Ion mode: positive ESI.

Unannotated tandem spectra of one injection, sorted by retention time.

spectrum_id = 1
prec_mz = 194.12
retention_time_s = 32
Peak m/z   Height
194.117    109
153.032    74
148.027    190
135.044    48
130.016    1000
129.020    52
120.032    49
112.006    108
107.001    65
102.022    156
88.990     43
84.011     43
$$$$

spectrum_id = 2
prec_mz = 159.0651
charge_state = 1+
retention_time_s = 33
Peak m/z   Height
159.063    211
151.035    55
146.029    129
143.996    70
141.051    347
136.044    81
136.027    174
136.000    430
129.020    101
128.019    851
125.986    49
120.980    77
118.035    312
118.017    53
117.990    601
110.008    129
105.003    70
102.970    183
100.024    256
99.980     76
84.960     1000
82.014     55
$$$$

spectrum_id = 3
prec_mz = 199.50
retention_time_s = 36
Peak m/z   Height
177.027    80
175.949    219
159.016    36
157.939    168
154.011    677
136.001    559
130.016    180
118.035    22
117.990    30
90.976     47
82.945     602
80.948     1000
$$$$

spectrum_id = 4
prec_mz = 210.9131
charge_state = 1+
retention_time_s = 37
Peak m/z   Height
193.132    116
193.097    57
179.080    59
175.122    39
152.070    124
147.032    33
146.030    21
90.977     40
82.945     1000
80.948     116
$$$$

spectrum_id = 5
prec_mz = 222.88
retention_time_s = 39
Peak m/z   Height
205.133    132
205.096    27
164.920    1000
96.922     34
$$$$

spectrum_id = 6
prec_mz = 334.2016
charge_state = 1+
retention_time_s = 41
Peak m/z   Height
334.201    1000
316.190    25
316.155    9
176.143    18
176.107    7
164.920    8
160.097    10
98.919     8
82.945     109
80.948     362
$$$$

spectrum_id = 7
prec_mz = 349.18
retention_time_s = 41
Peak m/z   Height
349.182    761
290.786    72
250.838    20
232.828    43
222.879    136
164.920    490
82.945     41
80.948     1000
$$$$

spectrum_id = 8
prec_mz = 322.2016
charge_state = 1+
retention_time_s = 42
Peak m/z   Height
322.200    1000
304.190    17
298.830    15
222.879    78
194.877    25
192.881    16
192.175    7
176.867    32
174.870    13
166.916    12
164.920    304
138.906    7
123.104    7
82.945     62
80.948     326
$$$$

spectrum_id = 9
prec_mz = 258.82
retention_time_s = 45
Peak m/z   Height
200.859    46
198.862    43
142.900    33
140.903    145
138.906    26
82.945     989
80.948     1000
$$$$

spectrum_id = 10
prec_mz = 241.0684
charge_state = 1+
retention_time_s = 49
Peak m/z   Height
241.067    459
226.929    48
223.133    35
222.920    74
208.955    30
199.107    41
182.891    31
181.085    37
181.047    380
180.894    97
164.920    193
159.065    120
142.938    1000
107.085    34
84.960     46
$$$$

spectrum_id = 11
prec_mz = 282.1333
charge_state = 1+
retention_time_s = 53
Peak m/z   Height
282.133    1000
264.160    33
264.121    56
264.083    52
246.111    25
241.067    24
240.123    45
237.124    25
236.128    190
224.091    104
222.113    29
218.118    29
206.128    30
194.117    84
191.106    43
180.088    27
178.086    96
160.075    29
151.075    65
149.096    57
107.085    27
105.070    23
$$$$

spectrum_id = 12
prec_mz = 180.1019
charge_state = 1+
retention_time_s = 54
Peak m/z   Height
180.102    1000
163.062    14
162.127    7
162.091    88
162.055    10
157.046    6
152.070    17
148.075    6
137.082    5
134.096    20
134.060    9
134.029    6
121.088    71
120.080    8
100.024    9
84.960     5
$$$$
